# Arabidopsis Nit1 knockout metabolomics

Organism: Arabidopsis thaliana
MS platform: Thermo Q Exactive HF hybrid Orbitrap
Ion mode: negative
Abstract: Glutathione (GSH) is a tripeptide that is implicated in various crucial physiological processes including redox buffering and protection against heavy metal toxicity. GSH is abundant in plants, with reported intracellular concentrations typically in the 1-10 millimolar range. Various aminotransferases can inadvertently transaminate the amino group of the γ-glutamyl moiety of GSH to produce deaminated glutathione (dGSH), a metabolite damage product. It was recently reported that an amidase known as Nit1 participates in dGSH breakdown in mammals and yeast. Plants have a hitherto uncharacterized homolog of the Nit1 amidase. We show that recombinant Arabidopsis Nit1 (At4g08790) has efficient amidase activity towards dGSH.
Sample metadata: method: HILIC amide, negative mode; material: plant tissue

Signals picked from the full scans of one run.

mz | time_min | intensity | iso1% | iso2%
133.0132 | 11.69 | 5.5e5 | - | -
112.9846 | 11.69 | 5.1e5 | - | -
132.8668 | 11.69 | 3.1e5 | - | -
103.9188 | 11.71 | 3.2e5 | - | -
180.9728 | 11.72 | 9.4e5 | - | -
206.9723 | 11.72 | 4.9e5 | - | -
101.0232 | 11.76 | 5.6e5 | - | -
96.9684 | 11.78 | 2.4e5 | - | -
101.0232 | 11.79 | 6.5e5 | - | -
133.0132 | 11.79 | 5.7e5 | - | -
112.9844 | 11.84 | 5.9e5 | - | -
212.8843 | 11.88 | 7.7e5 | - | -
195.9055 | 11.89 | 2.9e6 | - | -
103.9188 | 11.89 | 3.3e5 | - | -
213.9162 | 11.89 | 2.9e5 | - | -
168.8862 | 11.90 | 1.7e6 | - | -
239.9036 | 11.90 | 1.3e6 | - | -
170.8833 | 11.90 | 5.0e5 | - | -
60.4744 | 11.90 | 2.3e5 | - | -
242.8994 | 11.92 | 4.0e5 | - | -
122.8929 | 11.93 | 3.4e5 | - | -
186.8970 | 11.97 | 3.5e5 | - | -
132.8668 | 11.97 | 3.2e5 | - | -
168.8862 | 12.00 | 1.6e6 | - | -
133.0132 | 12.01 | 6.1e5 | - | -
112.9846 | 12.04 | 5.0e5 | 3 | -
133.0131 | 12.08 | 6.3e5 | - | -
141.8670 | 12.09 | 3.1e5 | - | -
133.0132 | 12.15 | 6.5e5 | - | -
275.9974 | 12.22 | 3.6e5 | - | -
128.0342 | 12.24 | 2.0e6 | - | -
101.0232 | 12.24 | 6.2e5 | - | -
141.8670 | 12.24 | 3.2e5 | - | -
103.9188 | 12.25 | 2.7e5 | - | -
132.8668 | 12.26 | 3.0e5 | - | -
101.0232 | 12.27 | 6.0e5 | - | -
103.9188 | 12.33 | 2.5e5 | - | -
101.0233 | 12.39 | 5.1e5 | - | -
91.0024 | 12.46 | 2.0e6 | - | -
103.9188 | 12.46 | 2.3e5 | - | -
112.9845 | 12.47 | 5.8e5 | - | -
168.8862 | 12.47 | 1.3e6 | - | -
101.0232 | 12.47 | 5.4e5 | - | -
141.8670 | 12.50 | 3.2e5 | - | -
128.0342 | 12.54 | 1.8e6 | - | -
101.0232 | 12.59 | 5.5e5 | - | -
133.0132 | 12.67 | 8.0e5 | - | -
132.8668 | 12.72 | 2.6e5 | - | -
133.0132 | 12.74 | 8.0e5 | - | -
128.0342 | 12.78 | 2.0e6 | - | -
101.0232 | 12.78 | 5.2e5 | - | -
112.9845 | 12.83 | 5.6e5 | - | -
162.9390 | 12.86 | 3.0e5 | - | -
101.0232 | 12.92 | 5.4e5 | - | -
162.9390 | 12.95 | 3.2e5 | - | -
101.0232 | 12.96 | 5.1e5 | 6 | -
112.9846 | 12.97 | 4.8e5 | - | -
243.8991 | 13.13 | 1.4e6 | - | -
101.0232 | 13.18 | 4.6e5 | - | -
133.0132 | 13.20 | 7.9e5 | - | -
101.0232 | 13.20 | 4.4e5 | - | -
162.9390 | 13.20 | 4.2e5 | - | -
211.9463 | 13.20 | 3.6e5 | - | -
245.8948 | 13.24 | 5.5e5 | - | -
209.9487 | 13.32 | 2.4e6 | 13 | -
101.0232 | 13.32 | 4.3e5 | - | -
112.9846 | 13.43 | 4.2e5 | - | -
101.0232 | 13.48 | 4.0e5 | - | -
231.9434 | 13.50 | 1.4e6 | - | -
316.9213 | 13.50 | 7.4e5 | - | -
401.8990 | 13.50 | 4.9e5 | - | -
332.8954 | 13.50 | 2.3e5 | - | -
112.9845 | 13.56 | 4.7e5 | - | -
100.9324 | 13.62 | 2.4e5 | - | -
119.9458 | 13.63 | 2.3e5 | - | -
162.9390 | 13.67 | 5.1e5 | - | -
101.0232 | 13.67 | 3.8e5 | - | -
100.9324 | 13.69 | 2.7e5 | - | -
112.9846 | 13.69 | 4.1e5 | - | -
100.9324 | 13.73 | 2.8e5 | - | -
119.9458 | 13.77 | 2.5e5 | - | -
116.9274 | 13.78 | 2.3e5 | - | -
128.0342 | 13.79 | 2.1e6 | - | -
101.0232 | 13.79 | 4.0e5 | - | -
417.8731 | 13.79 | 2.9e5 | - | -
116.9274 | 13.80 | 2.3e5 | - | -
100.9324 | 13.82 | 3.4e5 | - | -
119.9459 | 13.82 | 2.2e5 | - | -
116.9274 | 13.86 | 2.7e5 | - | -
134.8936 | 13.90 | 3.1e5 | - | -
100.9324 | 13.92 | 4.1e5 | - | -
101.0232 | 13.92 | 3.6e5 | - | -
116.9274 | 13.97 | 2.8e5 | - | -
61.9882 | 13.98 | 2.6e5 | - | -
101.0232 | 14.06 | 3.5e5 | - | -
119.9459 | 14.14 | 3.2e5 | - | -
134.8939 | 14.15 | 2.4e5 | - | -
128.0342 | 14.15 | 2.1e6 | - | -
115.9195 | 14.17 | 2.4e5 | - | -
128.0342 | 14.19 | 2.1e6 | - | -
116.9274 | 14.19 | 3.9e5 | - | -
119.9458 | 14.19 | 3.3e5 | - | -
161.9127 | 14.19 | 2.9e5 | - | -
162.9390 | 14.19 | 7.4e5 | - | -
101.0232 | 14.19 | 3.4e5 | - | -
112.9846 | 14.20 | 3.4e5 | - | -
116.9274 | 14.21 | 3.5e5 | - | -
133.0132 | 14.21 | 4.7e5 | - | -
128.0342 | 14.25 | 2.0e6 | - | -
144.9225 | 14.28 | 2.9e5 | - | -
162.9390 | 14.28 | 7.2e5 | - | -
116.9274 | 14.28 | 4.3e5 | - | -
112.9845 | 14.28 | 4.1e5 | - | -
128.0342 | 14.30 | 1.9e6 | - | -
161.9127 | 14.30 | 2.7e5 | - | -
144.9225 | 14.38 | 3.5e5 | - | -
112.9846 | 14.40 | 4.0e5 | - | -
119.9458 | 14.41 | 5.4e5 | - | -
134.8936 | 14.41 | 4.7e5 | - | -
144.9225 | 14.42 | 3.7e5 | - | -
162.9390 | 14.44 | 6.8e5 | - | -
134.8936 | 14.44 | 5.1e5 | - | -
101.0232 | 14.44 | 3.2e5 | - | -
161.9127 | 14.44 | 2.5e5 | - | -
112.9845 | 14.46 | 4.5e5 | - | -
115.9196 | 14.48 | 5.0e5 | - | -
133.0132 | 14.49 | 5.7e5 | - | -
128.0342 | 14.51 | 2.1e6 | - | -
115.9196 | 14.51 | 4.9e5 | - | -
144.9225 | 14.52 | 4.5e5 | - | -
101.0232 | 14.53 | 2.8e5 | - | -
144.9225 | 14.53 | 4.8e5 | - | -
162.9390 | 14.54 | 6.0e5 | - | -
128.0342 | 14.55 | 2.2e6 | - | -
115.9196 | 14.57 | 5.9e5 | - | -
144.9225 | 14.59 | 5.0e5 | - | -
134.8936 | 14.59 | 4.1e5 | - | -
101.0232 | 14.59 | 2.8e5 | - | -
133.0132 | 14.59 | 6.0e5 | - | -
115.9196 | 14.61 | 5.8e5 | - | -
144.9225 | 14.61 | 5.3e5 | - | -
112.9846 | 14.62 | 4.1e5 | - | -
121.9429 | 14.62 | 2.4e5 | - | -
144.9225 | 14.65 | 5.5e5 | - | -
128.0342 | 14.67 | 2.1e6 | - | -
115.9196 | 14.67 | 6.2e5 | - | -
162.9390 | 14.67 | 5.8e5 | - | -
144.9225 | 14.69 | 5.7e5 | - | -
128.0342 | 14.70 | 2.2e6 | - | -
162.9390 | 14.70 | 6.3e5 | - | -
134.8938 | 14.71 | 3.1e5 | - | -
101.0232 | 14.71 | 2.3e5 | - | -
115.9196 | 14.73 | 6.3e5 | - | -
101.0232 | 14.73 | 2.7e5 | - | -
128.0342 | 14.75 | 2.1e6 | - | -
112.9845 | 14.76 | 4.6e5 | - | -
115.9196 | 14.78 | 6.1e5 | - | -
162.9390 | 14.79 | 5.8e5 | - | -
101.0232 | 14.81 | 2.7e5 | - | -
128.0342 | 14.81 | 2.2e6 | - | -
134.8936 | 14.81 | 4.0e5 | - | -
115.9196 | 14.84 | 6.5e5 | - | -
101.0232 | 14.84 | 2.8e5 | - | -
134.8936 | 14.85 | 3.8e5 | - | -
121.9429 | 14.85 | 2.8e5 | - | -
91.0024 | 14.89 | 1.7e6 | - | -
101.0232 | 14.89 | 2.4e5 | - | -
112.9847 | 14.90 | 3.8e5 | - | -
134.8936 | 14.90 | 3.2e5 | - | -
101.0232 | 14.92 | 2.6e5 | - | -
115.9196 | 14.95 | 6.7e5 | - | -
121.9429 | 14.96 | 2.8e5 | - | -
146.9649 | 14.96 | 4.0e6 | - | -
144.9225 | 14.96 | 5.7e5 | - | -
134.8936 | 14.96 | 3.3e5 | - | -
112.9847 | 14.97 | 3.9e5 | - | -
101.0232 | 14.99 | 2.5e5 | - | -
